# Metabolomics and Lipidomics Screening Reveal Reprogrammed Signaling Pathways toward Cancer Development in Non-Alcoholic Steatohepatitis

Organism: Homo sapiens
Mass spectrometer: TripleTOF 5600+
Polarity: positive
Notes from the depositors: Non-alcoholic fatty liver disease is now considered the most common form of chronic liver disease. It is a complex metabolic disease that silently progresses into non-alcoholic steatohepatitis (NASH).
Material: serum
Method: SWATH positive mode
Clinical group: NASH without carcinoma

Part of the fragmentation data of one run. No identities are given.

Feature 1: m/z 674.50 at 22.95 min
strong (>30%): 607.3929 663.4518 664.4613
medium (5-30%): 439.1967 495.2624 496.2693 551.3243 552.3311 608.3943 665.4661
weak (<5%): 609.4052 662.4659 666.4709 670.5232

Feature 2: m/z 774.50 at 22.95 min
strong (>30%): 184.0728 754.6389 759.2313 760.5821 760.6249 761.5756
medium (5-30%): 503.1072 758.2121
weak (<5%): 89.0574

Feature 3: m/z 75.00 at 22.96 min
strong (>30%): 59.0499 60.0447
medium (5-30%): 51.0246 53.0390 55.0551 58.0653 61.0417 69.0464 70.0661 72.0837
weak (<5%): 56.0487 58.0287 65.0379

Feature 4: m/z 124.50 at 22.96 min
strong (>30%): 59.0499 60.0439 65.0387 72.0804 73.0630 77.0394 79.0520 106.0636 108.0803 109.0105 114.0897 120.0821 122.0971
medium (5-30%): 51.0237 53.0379 55.0540 61.0360 69.0387 74.0931 78.0328 80.0512 81.0654 91.0546 93.0361 93.0573 94.0593 95.0744 100.0748 103.0527 107.0704 109.0745 111.0825 115.0554 121.0307 121.0854 122.0554

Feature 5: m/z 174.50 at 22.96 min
strong (>30%): 158.1544
medium (5-30%): 57.0707 93.0650 102.0924 135.1053 149.0227 152.1476 157.0882 158.0957 159.1568 170.0968 172.1028
weak (<5%): 55.0554 65.0382 67.0540 69.0709 80.0510 107.0804 117.0603 119.0759 121.0295 123.0808 123.1190 128.0590 130.0627 131.0611 132.0812 146.0972 151.0977 156.0821 161.1019 163.1302 169.0830 171.0981 172.1726

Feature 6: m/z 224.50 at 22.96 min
strong (>30%): 149.0220 205.1556
medium (5-30%): 57.0698 67.0531 69.0683 73.0645 93.0702 119.0840 135.1167 140.9993 145.1007 147.1138 152.0584 153.0870 155.0834 158.0272 158.1525 163.1476 165.0839 166.0484 169.0823 173.0874 177.0514 201.1405 202.1104 206.1636 207.1717 209.1489 212.0512 214.0884 216.1729 217.1082 218.1076 218.1653 219.1753 220.1807

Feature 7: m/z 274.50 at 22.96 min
strong (>30%): 149.0234
medium (5-30%): 57.0702 150.0262 158.1539 205.0890 265.2544 270.2787 271.2841
weak (<5%): 95.0843 121.1001 125.0953 247.2433 256.3009

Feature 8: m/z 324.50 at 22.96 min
strong (>30%): 57.0720 71.0870 81.0697 123.1175 145.1021 168.1764 185.1218 198.1504 241.1905 281.2487 283.2662 301.1411 303.2299 305.2497 306.2473 307.2545 308.2700 312.3596 313.2724 316.2935 319.2788
medium (5-30%): 69.0706 83.0858 95.0863 147.0819 151.0983 152.1385 270.2837 277.2220 279.2292 290.2508 297.2592 310.2490 314.2767 315.2513 322.2744

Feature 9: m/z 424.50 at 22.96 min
strong (>30%): 123.1184 149.0210 150.0581 171.1362 213.1632 263.2379 283.2663 385.3549 391.3449 393.2758 402.3531 403.3550 405.3603 407.3530 409.3798 411.3011 413.3359 414.3306 415.3439 416.3272 417.3350 418.3346 419.3393 422.3661
medium (5-30%): 104.0522 135.1166 189.1696 213.0770 258.2176 277.2137 319.2763 339.2589 340.3209 368.3192 412.3195 421.3632

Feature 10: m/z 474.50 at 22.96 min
strong (>30%): 133.0915 177.1185 221.0869 263.2263 283.1739 283.2632 295.1148 341.0101 385.2902 391.3551 415.3793 435.3647 442.3768 445.1084 447.1159 447.3640 449.3523 450.3599 452.3896 453.2936 453.3555 454.3105 455.3539 457.3647 459.2855 460.3195 460.3845 461.3707 463.3571 464.3710 468.3952 468.4411 469.3818 471.3531 471.4039 472.3728

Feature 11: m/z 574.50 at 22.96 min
strong (>30%): 497.1557 521.4085 539.4272 543.4878 550.6307 551.3298 551.4942 551.6368 552.5128 553.2125 554.3959 557.3622 557.4603 559.4450 561.4681 562.5026 567.5311 568.4560 569.3423 570.4550 572.4388 574.4949
medium (5-30%): 279.2267 283.2743 301.2230 377.3539 403.3572 554.4763 556.4300 559.5002 560.5065 561.3912 563.3906 565.4808

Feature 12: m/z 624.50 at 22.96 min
strong (>30%): 355.0660 495.2671 607.3965 610.1809 611.1846 612.1838
medium (5-30%): 221.0864 281.0546 282.0583 307.2168 356.0680 357.0733 400.9925 416.0385 551.3209 583.4124 593.4805 601.4300 601.5248 602.5236 603.3918 604.4384 605.4387 606.4172 607.5624 608.3957 609.4498 610.4752 611.3549 613.1977 613.3367 613.4517 615.3840 615.4838 619.3490 621.4595

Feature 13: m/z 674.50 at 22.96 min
strong (>30%): 551.3275 607.3911 663.4507 664.4586
medium (5-30%): 439.2012 495.2641 496.2699 552.3311 608.4009 665.4519
weak (<5%): 497.2612 609.4093 653.4481 666.4665

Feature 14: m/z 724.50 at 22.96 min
strong (>30%): 184.0700 663.4580 701.4106 703.5670 704.5815
medium (5-30%): 213.1116 355.0636 552.3203 607.3599 607.4167 608.3873 664.4605 665.4750 666.4816 702.4142 703.4088 703.4557 704.3709 705.5970 706.5427 707.5378 709.5225 714.5759 720.3633 721.5047
weak (<5%): 719.4994

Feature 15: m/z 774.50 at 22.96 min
strong (>30%): 184.0715 760.2437 760.5784 761.5759
medium (5-30%): 282.0419 309.2722 355.0798 373.0893 521.4698 756.5452 756.5899 759.2200 764.5993

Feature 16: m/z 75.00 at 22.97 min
strong (>30%): 59.0516 60.0454 61.0408
medium (5-30%): 51.0242 53.0394 54.0382 55.0546 56.0513 58.0290 58.0674 65.0394 69.0456 70.0637
weak (<5%): 60.0785 68.0523 72.0372

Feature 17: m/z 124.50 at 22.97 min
strong (>30%): 59.0501 60.0432 65.0384 73.0633 77.0393 91.0535 93.0587 106.0636 107.0724 108.0824 109.0120 119.0690 121.0309 122.0984
medium (5-30%): 58.0662 66.0420 67.0545 69.0708 72.0799 78.0366 79.0549 80.0532 83.0836 86.0596 89.0589 92.0491 102.0920 107.0502 109.0801 110.0599 114.0884 115.0526 116.0666 118.0595 120.0824 121.0828

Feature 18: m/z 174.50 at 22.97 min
strong (>30%): 158.1542
medium (5-30%): 57.0691 102.0906 117.0569 149.0206 156.0800 158.1002 159.1585 170.0970 172.0971
weak (<5%): 73.0636 89.0589 93.0577 105.0652 107.0817 121.0289 130.0672 133.0706 135.1124 150.0286 152.1429 159.0916 160.1612 163.0374 169.0830 171.0975

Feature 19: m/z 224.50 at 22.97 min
strong (>30%): 149.0214 205.1595
medium (5-30%): 57.0696 67.0520 73.0640 77.0362 81.0696 93.0688 121.0259 121.1002 140.9990 143.0860 145.0998 147.1155 149.0892 150.0260 151.1078 158.0293 159.0658 163.0793 175.1443 177.0545 177.1244 183.0924 189.1191 190.1310 191.1300 206.1684 208.1759 209.1085 212.1447 215.1049 217.1040 219.1772 220.1770 221.1848

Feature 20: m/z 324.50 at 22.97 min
strong (>30%): 57.0712 71.0855 81.0715 95.0869 133.0994 135.1184 147.0831 168.1767 198.1513 270.2834 279.2373 281.2451 283.2666 285.2827 290.2502 295.2403 303.2320 304.2972 309.2302 311.2518 312.3591 313.2748 315.2597 316.2872 321.3159 322.2702
medium (5-30%): 69.0716 85.1033 98.9856 109.1029 121.1030 149.1339 185.1177 267.2660 306.2469 314.2684

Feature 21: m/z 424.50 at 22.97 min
strong (>30%): 149.0248 150.0589 171.1375 239.1447 283.2613 385.3213 387.3182 389.3370 391.3509 393.3593 400.3144 403.3585 405.3697 406.3867 407.3476 409.3549 411.2871 413.3220 413.3553 414.3420 415.3430 416.2242 416.3246 417.3152 419.3599 421.3572 422.3667
medium (5-30%): 95.0844 151.0952 203.1357 315.2388 340.3276 383.2841 393.2795 401.2434 418.3332

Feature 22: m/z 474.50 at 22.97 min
strong (>30%): 133.0897 283.2675 304.2167 341.0222 342.0136 401.2729 403.3627 419.3878 433.3639 435.3643 445.1268 446.1238 449.3793 451.3780 453.3568 454.3663 455.3887 457.2983 457.3708 459.4013 460.3839 461.3864 463.3832 464.3687 468.3741 469.3813 472.3630
medium (5-30%): 148.0572 205.1024 221.0806 281.2504 371.1170 415.3372 460.2838 465.3392 467.3703

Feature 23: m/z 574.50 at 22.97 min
strong (>30%): 497.1540 550.6284 551.5031 553.2263 555.4744 557.3506 557.4565 559.4844 560.3811 561.4194 561.5029 562.4854 566.5126 568.4626 569.3695 569.4234 570.4025 571.4450
medium (5-30%): 221.1415 357.0864 389.3258 403.3544 439.3333 498.1530 539.4295 551.4653 551.6700 553.3809 554.2245 563.3973 563.4576 563.5045 564.3966 565.5188 571.4978 572.4807

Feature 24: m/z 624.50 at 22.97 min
strong (>30%): 355.0720 495.2705 551.3175 607.3946 608.4567 610.1835 611.1844 612.1714
medium (5-30%): 147.0672 221.0882 263.2594 266.9957 281.0379 282.0487 283.2696 341.2965 356.0711 357.0685 401.9806 439.1925 552.3387 571.4491 576.4935 601.5200 603.3987 603.5375 605.4089 608.4050 609.4568 612.5251 613.1815 615.4821 617.4666 618.3864 619.4720 621.5933

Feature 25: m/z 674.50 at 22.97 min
strong (>30%): 551.3237 607.3863 663.4551 664.4560
medium (5-30%): 439.2014 495.2658 496.2737 552.3335 608.3903 665.4530
weak (<5%): 429.0869 609.3977 666.4484 670.5236

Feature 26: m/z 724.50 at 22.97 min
strong (>30%): 184.0708 663.4607 701.4052 703.5672 704.5995 716.5440
medium (5-30%): 185.0808 273.2113 309.2871 425.3083 664.4503 685.5781 686.4141 702.4158 703.4193 703.6077 707.4288 710.5687 711.5063

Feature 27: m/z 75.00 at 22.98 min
strong (>30%): 59.0499 60.0454
medium (5-30%): 51.0239 53.0037 53.0389 61.0393 65.0390 69.0461 70.0664
weak (<5%): 52.0311 56.0508 59.8616 72.0802

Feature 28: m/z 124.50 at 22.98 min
strong (>30%): 59.0500 60.0459 65.0393 72.0821 73.0662 77.0395 91.0555 93.0577 106.0667 108.0819 109.0125 121.0862 122.0971
medium (5-30%): 51.0247 53.0398 55.0553 58.0670 66.0458 67.0527 69.0295 71.0593 73.0862 78.0385 79.0568 81.0703 94.0639 96.0785 103.0539 107.0741 110.0607 111.0872 114.0939 117.0643 119.0347 120.0821 121.0281

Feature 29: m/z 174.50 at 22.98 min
strong (>30%): 158.1528
medium (5-30%): 57.0689 73.0639 91.0549 93.0624 102.0896 135.0983 149.0212 151.1029 152.1450 156.0809 158.0974 159.1563 163.1247 170.0983 172.1007
weak (<5%): 81.0701 117.0576 121.0266 123.1170 130.0638 131.0664 133.0828 134.0592 144.0735 145.0713 150.0241 157.0871 159.0948 164.1133

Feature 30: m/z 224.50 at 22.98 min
strong (>30%): 149.0245 205.1569
medium (5-30%): 67.0533 77.0387 81.0725 95.0857 123.0816 133.0992 135.0852 135.1163 141.0030 145.1057 152.1087 158.0276 159.0738 161.0995 172.0818 173.0874 175.1483 177.0563 177.1322 187.1032 191.1788 193.1602 195.1385 200.1983 203.1431 204.1747 207.1667 208.1678 212.1418 215.1655 217.1046 219.1461 220.1880 221.0761

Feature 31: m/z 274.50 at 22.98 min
strong (>30%): 149.0245 270.2816
medium (5-30%): 57.0711 150.0277 205.0853 271.2846
weak (<5%): 149.1361 158.1544 247.2381 256.3030 265.2542 270.1860

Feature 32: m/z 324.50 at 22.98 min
strong (>30%): 57.0701 71.0829 123.1159 135.1168 168.0670 168.1727 180.1386 185.1105 198.1511 239.2412 241.1826 245.2245 251.0600 255.2177 265.2507 266.2462 283.2634 285.2805 303.2269 304.2927 306.2429 312.3163 312.3628 313.2761 314.2762 317.1250 319.2982 320.2939
medium (5-30%): 81.0692 85.1009 95.0854 153.0661 189.1617 275.2736 290.2520 303.2912

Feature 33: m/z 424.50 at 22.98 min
strong (>30%): 133.0900 149.0216 150.0564 165.0910 171.1355 195.1208 283.2621 304.2245 329.1660 340.3211 389.3406 391.3482 393.2742 403.3517 405.3640 407.3288 408.3517 411.2951 411.3404 413.3193 415.3440 416.3185 417.3221 419.3482 420.3242
medium (5-30%): 263.2361 270.2514 341.2968 357.2526 365.3443 395.3504 409.3931 410.2123 410.3172 414.3409 417.2473

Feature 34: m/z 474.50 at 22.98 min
strong (>30%): 283.2653 341.0219 391.3487 413.3505 415.3591 425.3355 429.0888 433.3538 434.3683 436.3862 445.1199 445.3718 446.1234 449.3697 453.3322 455.3819 456.3479 457.3952 458.3723 459.3885 460.3841 461.3289 463.3698 465.3658 466.3931 468.3808 470.4061
medium (5-30%): 221.0911 283.1768 345.2175 359.2924 362.1862 363.3018 401.2747 465.2562 469.3408

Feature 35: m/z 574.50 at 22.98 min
strong (>30%): 497.1456 550.6104 553.2159 555.3904 556.4490 557.4489 558.4628 559.3744 559.4723 560.4805 561.4828 564.4695 565.5092 567.4595 569.4494 571.4664
medium (5-30%): 135.1181 147.0723 264.2567 371.2264 419.3640 535.4574 543.4690 551.4089 551.4580 558.1126 558.3562 561.4304 563.4667 565.3321 568.4221 569.3281 569.4022 570.3597 570.4642 572.4188

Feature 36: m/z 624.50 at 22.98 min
strong (>30%): 281.0479 355.0648 356.0684 400.9868 607.3947 608.3633 610.1839 611.1801 612.1753
medium (5-30%): 221.0786 223.0703 267.0018 277.2123 283.0504 327.9714 357.0616 415.0344 415.2733 439.2007 440.2016 495.2585 496.2597 551.3256 551.4402 589.5057 593.4691 601.4740 601.5502 602.5169 603.5434 606.4493 608.4208 609.4738 613.1848 613.5165 618.4204

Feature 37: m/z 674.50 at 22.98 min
strong (>30%): 551.3261 663.4555 664.4560
medium (5-30%): 439.2006 495.2754 496.2741 552.3307 607.3950 608.3845 609.4000 665.4688

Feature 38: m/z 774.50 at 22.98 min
strong (>30%): 184.0762 758.2151 760.5812
medium (5-30%): 429.0992 703.4142 759.2109 763.2202
weak (<5%): 109.0992

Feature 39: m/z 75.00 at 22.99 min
strong (>30%): 59.0509 60.0436
medium (5-30%): 51.0228 53.0374 55.0530 57.0308 61.0397 65.0389 69.0435 70.0649 72.0797
weak (<5%): 54.0417 58.0279 67.0542 68.0521 72.0425

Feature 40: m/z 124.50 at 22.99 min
strong (>30%): 59.0490 60.0436 65.0378 70.0637 72.0805 73.0638 77.0368 78.0346 79.0523 91.0529 93.0559 106.0633 107.0740 108.0781 109.0090 120.0800 121.0282 122.0923
medium (5-30%): 53.0382 55.0525 57.0551 58.0621 61.0408 67.0517 80.0503 86.0599 95.0450 100.0743 102.0915 103.0515 110.0171 116.0578 119.0835 120.0479 121.0837 122.0686
